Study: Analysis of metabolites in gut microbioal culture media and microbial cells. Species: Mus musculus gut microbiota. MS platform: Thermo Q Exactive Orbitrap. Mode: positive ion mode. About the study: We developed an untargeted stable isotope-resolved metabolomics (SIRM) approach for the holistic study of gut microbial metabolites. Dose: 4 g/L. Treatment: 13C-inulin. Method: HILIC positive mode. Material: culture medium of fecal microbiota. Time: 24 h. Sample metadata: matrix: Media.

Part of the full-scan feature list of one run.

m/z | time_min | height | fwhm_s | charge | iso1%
265.0944 | 8.40 | 8.2e5 | 9 | - | -
307.1703 | 8.42 | 2.7e6 | 13 | - | -
445.1916 | 8.42 | 1.7e6 | 11 | - | -
236.0510 | 8.42 | 1.5e6 | 14 | - | -
239.1021 | 8.42 | 1.4e6 | 11 | - | -
106.0501 | 8.42 | 1.3e6 | 10 | - | -
287.1234 | 8.42 | 1.1e6 | 23 | - | -
192.0055 | 8.42 | 8.9e5 | 11 | - | -
155.0102 | 8.42 | 8.1e5 | 6 | - | -
232.1393 | 8.44 | 7.6e6 | 27 | - | -
227.0657 | 8.44 | 6.7e6 | 11 | - | -
143.0034 | 8.44 | 6.4e6 | 21 | - | -
203.0660 | 8.44 | 6.0e6 | 11 | - | -
375.2230 | 8.44 | 5.6e6 | 14 | 1 | 22
262.0851 | 8.44 | 5.0e6 | 21 | - | -
226.0819 | 8.44 | 4.5e6 | 11 | - | -
246.1186 | 8.44 | 4.5e6 | 11 | - | -
248.0583 | 8.44 | 4.5e6 | 20 | - | -
293.1126 | 8.44 | 3.8e6 | 11 | - | -
325.0517 | 8.44 | 3.6e6 | 11 | 1 | 30
355.0949 | 8.44 | 2.3e6 | 13 | - | -
255.1102 | 8.44 | 2.3e6 | 14 | - | -
149.0556 | 8.44 | 2.2e6 | 10 | - | -
369.1764 | 8.44 | 1.9e6 | 20 | - | -
319.0154 | 8.44 | 1.6e6 | 9 | - | -
289.0849 | 8.44 | 1.2e6 | 73 | - | -
428.2236 | 8.44 | 1.1e6 | 7 | - | -
231.1357 | 8.44 | 9.1e5 | 44 | - | -
323.1654 | 8.44 | 8.6e5 | 9 | - | -
315.0131 | 8.47 | 6.1e6 | 10 | 1 | 28
199.0712 | 8.47 | 5.3e6 | 10 | - | -
147.0302 | 8.47 | 4.3e6 | 16 | - | -
266.0688 | 8.47 | 4.3e6 | 13 | - | -
225.0866 | 8.47 | 3.8e6 | 9 | - | -
133.9906 | 8.47 | 3.7e6 | 19 | - | -
122.0813 | 8.47 | 3.0e6 | 11 | - | -
362.1007 | 8.47 | 2.6e6 | 9 | - | -
86.0606 | 8.47 | 2.4e6 | 27 | - | -
185.0555 | 8.47 | 2.4e6 | 10 | - | -
209.0553 | 8.47 | 2.3e6 | 10 | - | -
176.0478 | 8.47 | 2.1e6 | 40 | - | -
183.1151 | 8.47 | 2.1e6 | 11 | - | -
348.0337 | 8.47 | 2.0e6 | 13 | - | -
281.0332 | 8.47 | 1.9e6 | 11 | - | -
264.0532 | 8.47 | 1.7e6 | 14 | - | -
297.1114 | 8.47 | 1.6e6 | 9 | - | -
209.1135 | 8.47 | 1.5e6 | 11 | - | -
241.1179 | 8.47 | 1.5e6 | 17 | - | -
332.0904 | 8.47 | 1.4e6 | 16 | - | -
188.1153 | 8.47 | 1.1e6 | 10 | - | -
138.0945 | 8.47 | 1.1e6 | 10 | - | -
344.0905 | 8.47 | 1.1e6 | 11 | - | -
223.0810 | 8.47 | 1.1e6 | 14 | - | -
373.6817 | 8.47 | 9.5e5 | 14 | - | -
164.0374 | 8.47 | 9.3e5 | 9 | - | -
269.1853 | 8.47 | 9.2e5 | 16 | - | -
173.0378 | 8.47 | 8.8e5 | 17 | - | -
235.0742 | 8.49 | 5.7e6 | 14 | - | -
240.0355 | 8.49 | 5.3e6 | 23 | 1 | 17
325.0845 | 8.49 | 4.7e6 | 11 | - | -
132.0114 | 8.49 | 4.0e6 | 16 | - | -
114.0552 | 8.49 | 3.9e6 | 11 | - | -
562.2704 | 8.49 | 3.7e6 | 10 | - | -
143.0450 | 8.49 | 3.6e6 | 11 | - | -
295.1797 | 8.49 | 3.4e6 | 14 | - | -
475.2386 | 8.49 | 3.0e6 | 11 | - | -
193.1187 | 8.49 | 2.9e6 | 29 | - | -
229.1177 | 8.49 | 2.3e6 | 9 | - | -
331.1603 | 8.49 | 2.2e6 | 14 | - | -
231.1076 | 8.49 | 2.0e6 | 11 | - | -
448.1817 | 8.49 | 1.8e6 | 10 | - | -
270.1191 | 8.49 | 1.8e6 | 13 | - | -
162.0582 | 8.49 | 1.7e6 | 13 | - | -
306.6524 | 8.49 | 1.5e6 | 9 | - | -
154.0610 | 8.49 | 1.4e6 | 6 | - | -
98.0063 | 8.49 | 1.4e6 | 24 | - | -
132.0565 | 8.49 | 1.3e6 | 13 | - | -
240.1075 | 8.49 | 1.1e6 | 16 | - | -
195.1238 | 8.49 | 1.0e6 | 6 | - | -
149.0266 | 8.52 | 5.9e6 | 11 | - | -
270.0732 | 8.52 | 4.8e6 | 11 | - | -
146.0446 | 8.52 | 4.2e6 | 9 | - | -
277.0849 | 8.52 | 4.0e6 | 11 | - | -
128.0706 | 8.52 | 3.6e6 | 11 | - | -
514.2608 | 8.52 | 3.3e6 | 11 | - | -
159.0763 | 8.52 | 3.0e6 | 26 | - | -
279.0915 | 8.52 | 2.9e6 | 10 | - | -
150.0218 | 8.52 | 2.1e6 | 38 | - | -
288.1481 | 8.52 | 2.1e6 | 11 | - | -
169.0632 | 8.52 | 1.7e6 | 10 | - | -
74.0244 | 8.52 | 1.6e6 | 10 | - | -
278.0252 | 8.52 | 1.5e6 | 13 | - | -
134.0907 | 8.52 | 1.3e6 | 17 | - | -
133.0495 | 8.52 | 1.1e6 | 7 | - | -
132.0840 | 8.54 | 7.8e6 | 9 | - | -
242.0421 | 8.54 | 6.4e6 | 11 | - | -
300.0474 | 8.54 | 5.8e6 | 9 | - | -
133.0873 | 8.54 | 5.4e6 | 9 | - | -
261.1188 | 8.54 | 4.4e6 | 10 | - | -
130.0773 | 8.54 | 4.0e6 | 10 | - | -
245.1127 | 8.54 | 3.2e6 | 33 | - | -
254.0689 | 8.54 | 2.7e6 | 13 | - | -
131.0806 | 8.54 | 2.6e6 | 9 | - | -
547.7760 | 8.54 | 2.6e6 | 11 | 2 | 74
175.0792 | 8.54 | 2.5e6 | 9 | - | -
230.0769 | 8.54 | 2.2e6 | 10 | - | -
170.0388 | 8.54 | 1.7e6 | 7 | - | -
245.0588 | 8.54 | 1.1e6 | 13 | - | -
253.0817 | 8.54 | 1.1e6 | 6 | - | -
165.1045 | 8.54 | 1.1e6 | 61 | - | -
216.0976 | 8.54 | 1.0e6 | 10 | - | -
271.1411 | 8.54 | 9.8e5 | 9 | - | -
168.0960 | 8.54 | 9.1e5 | 14 | - | -
162.0759 | 8.56 | 6.4e6 | 10 | - | -
195.0424 | 8.56 | 6.3e6 | 10 | - | -
156.0767 | 8.56 | 5.9e6 | 9 | - | -
224.0317 | 8.56 | 5.0e6 | 10 | - | -
297.0568 | 8.56 | 4.5e6 | 11 | - | -
272.0691 | 8.56 | 4.4e6 | 10 | - | -
227.1239 | 8.56 | 4.2e6 | 10 | - | -
148.0424 | 8.56 | 4.0e6 | 10 | - | -
334.1060 | 8.56 | 3.6e6 | 11 | - | -
266.0783 | 8.56 | 3.4e6 | 9 | - | -
346.1083 | 8.56 | 2.7e6 | 10 | - | -
206.1020 | 8.56 | 2.6e6 | 16 | - | -
490.2130 | 8.56 | 2.6e6 | 16 | - | -
182.0559 | 8.56 | 2.5e6 | 9 | - | -
286.1138 | 8.56 | 2.3e6 | 19 | - | -
169.0354 | 8.56 | 2.3e6 | 10 | - | -
503.2120 | 8.56 | 2.0e6 | 10 | - | -
226.0474 | 8.56 | 2.0e6 | 10 | - | -
172.0455 | 8.56 | 1.9e6 | 7 | - | -
260.1126 | 8.56 | 1.7e6 | 7 | - | -
255.0455 | 8.56 | 1.7e6 | 9 | - | -
341.0827 | 8.56 | 1.5e6 | 9 | - | -
228.1703 | 8.56 | 1.4e6 | 19 | - | -
113.1075 | 8.56 | 1.4e6 | 121 | - | -
167.0706 | 8.56 | 1.4e6 | 10 | - | -
213.1254 | 8.56 | 1.4e6 | 10 | - | -
365.5198 | 8.56 | 1.3e6 | 9 | - | -
256.1035 | 8.56 | 1.2e6 | 11 | - | -
383.1117 | 8.56 | 1.2e6 | 9 | - | -
307.0409 | 8.56 | 1.2e6 | 14 | - | -
168.0738 | 8.56 | 1.1e6 | 6 | - | -
254.0770 | 8.56 | 1.1e6 | 13 | - | -
373.0996 | 8.56 | 9.5e5 | 7 | - | -
273.1375 | 8.59 | 8.0e6 | 11 | - | -
252.0265 | 8.59 | 7.7e6 | 10 | - | -
235.0654 | 8.59 | 6.9e6 | 9 | - | -
256.1302 | 8.59 | 5.0e6 | 13 | - | -
211.1101 | 8.59 | 4.7e6 | 10 | - | -
250.0199 | 8.59 | 4.7e6 | 11 | 1 | 19
315.0945 | 8.59 | 4.6e6 | 10 | - | -
222.0249 | 8.59 | 3.6e6 | 10 | - | -
351.1147 | 8.59 | 3.4e6 | 11 | - | -
454.1302 | 8.59 | 3.1e6 | 10 | - | -
334.1603 | 8.59 | 3.1e6 | 46 | - | -
391.1272 | 8.59 | 3.0e6 | 13 | - | -
306.0748 | 8.59 | 2.9e6 | 10 | - | -
208.0369 | 8.59 | 2.8e6 | 11 | - | -
313.0880 | 8.59 | 2.5e6 | 9 | - | -
290.1444 | 8.59 | 2.5e6 | 10 | - | -
236.0688 | 8.59 | 2.3e6 | 11 | - | -
73.0757 | 8.59 | 2.2e6 | 6 | - | -
294.1554 | 8.59 | 2.2e6 | 11 | - | -
220.1188 | 8.59 | 2.1e6 | 10 | - | -
248.1235 | 8.59 | 2.0e6 | 6 | - | -
203.1120 | 8.59 | 2.0e6 | 9 | - | -
171.0421 | 8.59 | 1.9e6 | 6 | - | -
72.0723 | 8.59 | 1.9e6 | 4 | - | -
305.1543 | 8.59 | 1.8e6 | 23 | - | -
151.1229 | 8.59 | 1.8e6 | 26 | - | -
559.2344 | 8.59 | 1.8e6 | 16 | - | -
206.0302 | 8.59 | 1.3e6 | 10 | - | -
217.0639 | 8.59 | 1.3e6 | 11 | - | -
166.0672 | 8.59 | 1.2e6 | 7 | - | -
169.0857 | 8.59 | 9.4e5 | 38 | - | -
276.1267 | 8.61 | 8.2e6 | 10 | - | -
260.1230 | 8.61 | 8.0e6 | 10 | - | -
259.1196 | 8.61 | 7.1e6 | 10 | - | -
266.1430 | 8.61 | 6.8e6 | 10 | - | -
325.1977 | 8.61 | 5.4e6 | 10 | - | -
180.1243 | 8.61 | 5.0e6 | 10 | - | -
179.1210 | 8.61 | 4.7e6 | 10 | - | -
328.2078 | 8.61 | 4.5e6 | 10 | 1 | 37
324.1945 | 8.61 | 3.7e6 | 10 | - | -
116.0893 | 8.61 | 3.7e6 | 10 | - | -
117.0927 | 8.61 | 3.6e6 | 10 | - | -
202.1086 | 8.61 | 3.4e6 | 10 | - | -
257.1130 | 8.61 | 2.4e6 | 9 | - | -
178.1176 | 8.61 | 2.4e6 | 10 | - | -
220.0811 | 8.61 | 2.1e6 | 14 | - | -
384.2065 | 8.61 | 2.1e6 | 7 | - | -
308.1267 | 8.61 | 2.1e6 | 10 | - | -
385.2093 | 8.61 | 2.0e6 | 6 | - | -
201.1053 | 8.61 | 2.0e6 | 9 | - | -
383.2031 | 8.61 | 1.8e6 | 6 | - | -
103.0297 | 8.61 | 1.8e6 | 7 | - | -
115.0860 | 8.61 | 1.7e6 | 6 | - | -
193.0817 | 8.61 | 1.7e6 | 11 | - | -
